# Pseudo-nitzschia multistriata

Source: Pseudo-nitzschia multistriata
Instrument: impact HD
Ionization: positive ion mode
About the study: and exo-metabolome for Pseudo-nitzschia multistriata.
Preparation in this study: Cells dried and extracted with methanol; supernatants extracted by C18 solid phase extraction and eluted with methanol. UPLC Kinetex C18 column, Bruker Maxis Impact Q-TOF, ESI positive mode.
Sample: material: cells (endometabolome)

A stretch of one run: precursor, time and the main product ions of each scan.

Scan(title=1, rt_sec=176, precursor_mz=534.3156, peak_list={184.0452: 999, 104.0659: 204, 516.3040: 121, 124.9620: 56, 185.0491: 53, 86.0519: 47, 517.3075: 40, 258.0916: 23, 498.2950: 21})

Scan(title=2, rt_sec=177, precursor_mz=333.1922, peak_list={109.0611: 999, 135.0450: 444, 163.0444: 289, 107.0451: 228, 137.0620: 64, 133.0660: 54, 117.0310: 54, 91.0100: 49, 131.0496: 49, 110.0639: 48, 105.0283: 46, 177.0625: 45, 164.0462: 44, 161.0645: 40, 79.0084: 38, 149.0636: 35, 95.0064: 34, 159.0866: 34})

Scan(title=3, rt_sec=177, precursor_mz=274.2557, peak_list={274.2557: 999, 256.2429: 333, 88.0310: 168, 106.0450: 101, 215.1185: 79, 159.0486: 68, 91.0118: 60, 133.0654: 53, 145.0659: 47, 191.0575: 40, 107.0454: 38, 102.0497: 36, 161.0634: 35, 179.0557: 35, 218.0842: 35, 131.0500: 31, 123.0424: 30, 155.0517: 29})

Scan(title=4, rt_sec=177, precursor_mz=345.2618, peak_list={226.1935: 999, 240.2106: 804, 227.1967: 172, 241.2144: 134, 183.1457: 51, 109.0617: 21})

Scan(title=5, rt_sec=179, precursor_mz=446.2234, peak_list={305.1959: 999, 306.1993: 212, 274.1986: 177, 133.0646: 134, 105.0285: 129, 91.0104: 105, 93.0262: 100, 131.0494: 69, 107.0455: 62, 213.1378: 62, 171.0865: 58, 121.0647: 57, 216.0368: 56, 147.0821: 54, 79.0088: 50, 119.0473: 50, 98.9412: 49, 231.1530: 45})

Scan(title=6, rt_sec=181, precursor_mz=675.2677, peak_list={672.3292: 999, 675.2674: 402, 673.3328: 390, 305.1045: 129, 644.2452: 117, 645.2526: 81, 671.3286: 78, 510.2734: 76, 379.1445: 73, 643.2408: 72, 657.2575: 68, 149.0622: 56, 541.2059: 51, 509.2684: 44, 189.0996: 44, 658.2653: 41, 109.0611: 34, 673.4090: 34})

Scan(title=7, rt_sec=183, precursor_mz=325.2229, peak_list={135.0820: 999, 93.0268: 964, 215.1559: 955, 149.1000: 812, 107.0453: 742, 121.0628: 706, 131.0492: 627, 159.0860: 586, 233.1681: 565, 173.1029: 548, 133.0658: 545, 145.0669: 534, 147.0833: 450, 91.0103: 397, 95.0427: 385, 79.0079: 378, 81.0241: 339, 119.0476: 336})

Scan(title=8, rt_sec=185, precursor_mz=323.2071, peak_list={133.0654: 999, 147.0833: 946, 105.0291: 755, 121.0633: 695, 213.1390: 605, 91.0106: 595, 145.0678: 593, 131.0495: 540, 135.0811: 532, 119.0474: 526, 171.0868: 513, 231.1518: 476, 107.0452: 464, 93.0265: 451, 157.0694: 312, 79.0079: 271, 143.0519: 251, 95.0428: 217})

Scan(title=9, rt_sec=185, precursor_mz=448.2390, peak_list={307.2119: 999, 276.2162: 302, 308.2132: 230, 107.0457: 213, 93.0263: 193, 121.0634: 168, 135.0833: 167, 145.0676: 159, 149.1009: 151, 159.0833: 148, 133.0663: 131, 105.0290: 129, 159.0507: 121, 147.0844: 117, 224.1286: 116, 119.0479: 105, 91.0105: 99, 172.9893: 97})

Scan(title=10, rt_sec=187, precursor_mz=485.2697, peak_list={133.0654: 999, 147.0835: 924, 213.1394: 912, 231.1519: 764, 171.0872: 583, 131.0494: 550, 145.0673: 544, 121.0632: 469, 119.0472: 417, 105.0290: 406, 91.0105: 384, 135.0814: 367, 157.0694: 293, 107.0452: 243, 214.1429: 200, 203.1538: 189, 143.0515: 188, 93.0268: 183})

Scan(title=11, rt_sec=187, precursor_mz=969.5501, peak_list={231.1517: 999, 213.1392: 753, 323.2073: 512, 133.0655: 401, 147.0836: 399, 135.0817: 179, 203.1535: 175, 184.0450: 173, 171.0868: 171, 121.0630: 150, 324.2100: 142, 131.0492: 140, 232.1558: 133, 145.0668: 130, 119.0474: 114, 214.1436: 109, 305.1953: 105, 492.3034: 85})

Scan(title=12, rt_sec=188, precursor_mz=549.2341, peak_list={231.1521: 999, 213.1393: 769, 133.0656: 460, 323.2072: 438, 147.0834: 438, 232.1556: 164, 171.0866: 155, 135.0812: 153, 203.1537: 152, 145.0677: 150, 131.0496: 136, 214.1431: 134, 121.0633: 120, 119.0480: 103, 324.2112: 95, 305.1956: 94, 190.9738: 90, 105.0288: 86})
